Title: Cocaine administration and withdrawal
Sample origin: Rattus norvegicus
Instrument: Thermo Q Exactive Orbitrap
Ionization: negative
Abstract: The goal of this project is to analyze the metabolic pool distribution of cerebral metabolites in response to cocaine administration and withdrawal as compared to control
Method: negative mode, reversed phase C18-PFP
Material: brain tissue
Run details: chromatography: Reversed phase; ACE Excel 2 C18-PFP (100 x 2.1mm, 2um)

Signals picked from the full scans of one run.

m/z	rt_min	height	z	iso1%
961.6	3.71	6.1e3	1	50
726.8	3.72	1.5e4	-	-
852.9	3.72	1.3e4	-	-
853.3	3.73	1.6e4	-	-
682.1	3.73	1.2e4	-	-
705.2	3.73	1.0e4	-	-
777.5	3.73	8.3e3	-	-
745.2	3.73	7.4e3	-	-
994.0	3.73	5.9e3	-	-
430.3	3.73	5.8e3	-	-
846.5	3.73	5.4e3	-	-
463.3	3.73	6.3e3	-	-
362.1	3.74	1.6e4	1	29
283.2	3.74	7.3e3	-	-
906.4	3.74	6.2e3	1	30
589.3	3.74	5.5e3	1	43
997.9	3.75	2.4e4	1	25
806.0	3.75	2.4e4	-	-
241.1	3.76	2.0e4	1	16
755.5	3.76	6.5e3	-	-
751.6	3.77	1.2e4	1	20
905.2	3.77	6.9e3	-	-
956.6	3.77	6.0e3	-	-
821.6	3.78	6.0e3	1	32
802.2	3.78	2.9e4	1	8
641.6	3.78	1.3e4	-	-
872.3	3.78	7.9e3	1	22
198.2	3.79	7.4e3	-	-
664.4	3.79	7.0e3	1	41
330.2	3.79	6.3e3	-	-
802.9	3.79	6.2e3	-	-
397.3	3.79	5.4e3	-	-
969.2	3.81	1.3e4	1	42
780.0	3.81	7.9e3	1	75
226.5	3.81	5.7e3	-	-
789.4	3.81	5.5e3	-	-
228.4	3.82	6.3e3	-	-
281.2	3.83	1.4e4	1	23
657.5	3.83	1.1e4	-	-
487.3	3.83	5.8e3	-	-
888.2	3.84	2.3e4	-	-
770.6	3.84	7.0e3	1	52
989.1	3.84	6.3e3	-	-
887.7	3.85	2.5e4	-	-
698.3	3.85	2.2e4	1	9
987.8	3.85	2.0e4	1	63
532.3	3.85	1.7e4	-	-
601.4	3.85	1.0e4	1	30
683.6	3.85	6.4e3	-	-
494.2	3.85	6.2e3	1	39
249.1	3.85	6.1e3	-	-
364.2	3.86	2.8e4	1	24
363.3	3.86	1.2e4	-	-
566.4	3.86	6.3e3	1	38
945.3	3.86	6.1e3	-	-
708.3	3.87	2.9e4	-	-
998.8	3.87	1.7e4	1	51
927.2	3.87	1.1e4	1	26
944.7	3.87	1.0e4	-	-
762.5	3.87	1.9e4	1	19
599.0	3.87	1.4e4	-	-
860.6	3.87	1.1e4	1	24
808.6	3.87	9.2e3	-	-
570.4	3.87	7.5e3	1	35
993.5	3.87	6.2e3	-	-
744.8	3.88	1.5e4	-	-
346.1	3.88	1.3e4	1	26
636.8	3.88	6.7e3	1	40
748.6	3.88	5.7e3	-	-
792.5	3.88	5.3e3	-	-
477.4	3.89	3.2e4	1	27
650.6	3.89	2.7e4	-	-
813.2	3.89	2.0e4	1	28
430.4	3.89	7.4e3	-	-
411.3	3.90	1.2e4	-	-
636.3	3.91	1.5e4	1	35
885.2	3.92	2.7e4	-	-
250.6	3.92	1.5e4	-	-
269.1	3.92	3.2e4	1	15
864.3	3.92	1.4e4	-	-
373.3	3.92	6.9e3	-	-
228.2	3.92	6.7e3	-	-
309.2	3.92	6.2e3	-	-
483.3	3.93	1.1e4	1	22
853.2	3.93	1.1e4	-	-
692.5	3.93	9.9e3	1	35
809.4	3.93	8.1e3	-	-
586.1	3.94	5.5e3	-	-
853.5	3.95	7.7e3	-	-
680.2	3.96	2.6e4	-	-
849.4	3.96	1.1e4	-	-
411.3	3.96	8.0e3	-	-
991.8	3.96	7.7e3	1	66
980.8	3.97	2.5e4	1	45
974.9	3.97	2.5e4	-	-
787.4	3.97	2.1e4	-	-
629.8	3.97	1.7e4	-	-
265.1	3.97	1.3e4	1	24
907.2	3.97	1.1e4	1	50
636.9	3.97	1.0e4	-	-
